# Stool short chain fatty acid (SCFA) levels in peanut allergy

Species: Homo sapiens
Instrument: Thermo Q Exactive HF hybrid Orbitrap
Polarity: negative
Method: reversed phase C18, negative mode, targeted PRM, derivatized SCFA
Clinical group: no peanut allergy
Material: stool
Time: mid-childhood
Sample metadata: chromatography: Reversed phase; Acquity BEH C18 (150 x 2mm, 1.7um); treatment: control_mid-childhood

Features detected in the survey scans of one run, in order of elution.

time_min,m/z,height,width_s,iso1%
5.40,360.1059,2.4e4,5,-
5.40,228.0988,2.4e4,9,-
5.40,206.0931,2.3e4,1,-
5.40,198.0414,2.3e4,1,-
5.40,226.0467,2.2e4,7,-
5.41,186.9288,2.6e4,17,-
5.41,334.1272,2.5e4,2,-
5.41,337.1170,2.5e4,4,-
5.41,275.0115,2.5e4,3,-
5.41,311.1010,2.2e4,2,-
5.41,174.0246,2.7e4,46,-
5.42,167.0647,3.9e4,86,-
5.42,323.1110,3.1e4,10,-
5.42,342.1321,3.1e4,54,-
5.42,288.1216,2.7e4,32,-
5.42,270.0847,2.6e4,10,-
5.42,310.1161,2.6e4,4,-
5.42,152.0014,2.6e4,7,-
5.42,326.1009,2.5e4,4,-
5.42,326.1372,2.5e4,3,-
5.42,231.0630,2.5e4,11,-
5.42,215.1047,2.5e4,3,-
5.42,226.0579,2.5e4,5,-
5.42,196.0834,2.5e4,6,-
5.42,318.0956,2.4e4,10,-
5.42,318.1320,2.4e4,4,-
5.42,174.0509,3.4e4,5,-
5.42,192.0601,3.3e4,29,-
5.42,218.0568,3.0e4,5,-
5.42,277.0943,2.9e4,10,-
5.42,341.1116,2.7e4,4,-
5.42,254.0789,2.6e4,15,-
5.42,271.1051,2.6e4,1,-
5.42,250.0581,2.5e4,2,-
5.42,309.1218,2.4e4,6,-
5.42,175.0273,2.4e4,3,-
5.42,343.1273,2.2e4,7,-
5.42,268.0842,2.0e4,4,-
5.43,215.0785,2.9e4,8,-
5.43,306.1209,2.7e4,7,-
5.43,171.9331,2.6e4,10,-
5.43,204.0409,2.5e4,10,-
5.43,163.0272,2.4e4,4,-
5.43,187.0386,2.4e4,7,-
5.43,171.0767,2.3e4,7,-
5.44,314.1373,2.3e4,3,-
5.44,252.0891,2.3e4,5,-
5.44,258.1109,2.7e4,10,-
5.44,231.0524,2.3e4,5,-
5.44,278.1259,2.2e4,5,-
5.44,327.1325,2.1e4,4,-
5.45,284.1267,2.3e4,4,-
5.45,254.0686,2.2e4,3,-
5.45,420.2733,4.4e4,5,-
5.45,340.1165,3.2e4,17,-
5.45,198.0415,2.6e4,2,-
5.45,218.0336,2.6e4,7,-
5.45,200.9648,2.5e4,3,-
5.45,333.0954,2.4e4,2,-
5.45,320.1114,2.3e4,7,-
5.46,259.0838,2.4e4,14,-
5.46,251.1149,2.4e4,10,-
5.46,265.0845,2.4e4,4,-
5.46,295.0950,2.3e4,3,-
5.46,232.9348,2.1e4,6,-
5.46,212.9826,2.1e4,3,-
5.46,355.1275,3.3e4,18,-
5.46,295.1054,3.0e4,70,-
5.46,189.0890,2.7e4,13,-
5.46,176.0934,2.4e4,8,-
5.46,184.0510,2.2e4,5,-
5.46,214.0466,1.9e4,2,-
5.46,334.1271,1.9e4,2,-
5.47,260.0901,3.4e4,22,-
5.47,161.0553,3.4e4,28,-
5.47,172.0719,3.2e4,11,-
5.47,320.1001,2.4e4,2,-
5.47,156.0308,2.2e4,2,-
5.47,236.1151,2.1e4,4,-
5.47,205.0362,2.1e4,2,-
5.47,209.1039,3.2e4,84,-
5.47,233.9845,2.0e4,2,-
5.47,321.1318,1.9e4,2,-
5.47,282.0731,4.1e4,5,-
5.47,322.1159,2.4e4,3,-
5.47,174.0510,2.4e4,3,-
5.47,195.0599,2.3e4,3,-
5.47,163.9074,2.2e4,3,-
5.47,197.9225,2.2e4,7,-
5.48,327.1213,2.2e4,5,-
5.48,294.9535,2.0e4,3,-
5.48,152.0014,1.9e4,4,-
5.48,316.9478,2.3e4,2,-
5.49,202.0831,2.6e4,3,-
5.49,365.8838,2.1e4,3,-
5.49,362.8757,1.8e4,1,-
5.50,216.8299,2.0e4,2,-
5.50,318.1321,2.0e4,2,-
5.51,238.9315,1.6e4,3,-
5.51,297.1217,2.5e4,2,-
5.51,279.1099,2.4e4,2,-
5.51,197.0828,2.3e4,2,-
5.52,208.9337,2.5e4,6,-
5.52,281.1006,2.0e4,2,-
5.52,187.0733,2.8e4,6,-
5.52,231.0630,2.6e4,4,-
5.52,174.0510,2.6e4,3,-
5.52,175.0272,2.4e4,4,-
5.52,195.0598,2.4e4,4,-
5.52,196.0834,2.4e4,3,-
5.52,337.1170,2.3e4,3,-
5.52,226.0580,2.3e4,3,-
5.52,330.0959,2.3e4,2,-
5.52,160.0144,2.2e4,1,-
5.52,181.0360,2.1e4,4,-
5.52,175.0506,1.9e4,2,-
5.53,190.0140,2.3e4,4,-
5.53,240.0625,1.7e4,5,-
5.53,321.0953,2.3e4,15,-
5.54,231.0523,2.7e4,2,-
5.54,284.1266,2.2e4,5,-
5.54,170.9434,2.2e4,17,-
5.54,285.0744,2.0e4,4,-
5.54,295.1161,1.7e4,2,-
5.54,313.1168,2.9e4,12,-
5.54,172.0719,2.8e4,4,-
5.54,310.1160,2.8e4,8,-
5.54,295.0950,2.6e4,3,-
5.54,205.8667,2.3e4,8,-
5.54,314.1373,2.3e4,4,-
5.54,170.0119,2.2e4,8,-
5.54,271.1052,2.2e4,4,-
5.54,296.0902,2.1e4,10,-
5.54,343.1272,2.1e4,2,-
5.54,198.0414,2.0e4,4,-
5.54,233.0868,1.9e4,3,-
5.54,329.1117,1.8e4,2,-
5.55,237.9301,2.2e4,8,-
5.55,297.1215,2.1e4,2,-
5.55,221.9025,2.0e4,5,-
5.55,316.9479,2.2e4,6,-
5.56,215.1047,2.5e4,2,-
5.57,197.0463,2.5e4,13,-
5.57,187.0386,2.2e4,7,-
5.57,326.1372,2.2e4,3,-
5.57,251.1050,2.1e4,2,-
5.57,174.8864,2.0e4,2,-
5.57,248.8870,1.9e4,5,-
5.57,169.0246,2.7e4,17,-
5.57,275.1264,2.6e4,19,-
5.57,258.0634,2.3e4,3,-
5.57,252.0891,2.3e4,4,-
5.57,259.0838,2.2e4,2,-
5.57,236.1151,2.0e4,3,-
5.57,318.1320,2.0e4,2,-
5.57,217.0496,1.9e4,2,-
5.57,294.9534,1.8e4,2,-
5.57,191.9309,2.2e4,2,-
5.58,209.8333,2.9e4,3,-
5.58,205.9373,2.2e4,2,-
5.58,163.9073,2.3e4,5,-
5.59,199.0468,2.2e4,8,-
5.59,309.0954,1.8e4,2,-
5.59,246.8863,1.7e4,4,-
5.60,306.1210,2.0e4,5,-
5.60,240.0995,1.7e4,2,-
5.60,304.1164,3.1e4,23,-
5.60,284.1003,2.2e4,3,-
5.60,322.1159,2.1e4,4,-
5.60,160.0144,2.1e4,3,-
5.60,279.1100,2.1e4,3,-
5.60,156.0308,2.1e4,4,-
5.60,318.0955,2.1e4,2,-
5.60,236.0676,2.0e4,4,-
5.60,215.0785,1.9e4,4,-
5.60,329.1006,1.9e4,1,-
5.61,281.1005,2.3e4,3,-
5.61,168.9886,2.1e4,7,-
5.61,191.9306,2.0e4,4,-
5.61,280.0688,1.8e4,3,-
5.62,314.1374,2.2e4,4,-
5.62,255.1099,2.1e4,6,-
5.62,222.0518,2.1e4,7,-
5.62,212.9825,2.0e4,10,-
5.62,268.0689,2.0e4,9,-
5.62,218.0336,1.8e4,2,-
5.63,208.9340,2.3e4,5,-
5.63,174.0511,2.0e4,3,-
5.63,198.9967,1.9e4,4,-
5.65,323.1111,2.0e4,3,-
5.65,231.0630,2.0e4,7,-
5.65,191.9304,1.9e4,3,-
5.65,175.0272,1.9e4,2,-
5.65,333.1319,1.8e4,3,-
5.65,152.9245,2.7e4,21,-
5.65,215.8681,2.3e4,7,-
5.65,205.9374,2.0e4,3,-
5.65,163.0271,1.9e4,2,-
5.66,292.0553,4.1e4,5,-
5.66,260.0445,2.8e4,4,-
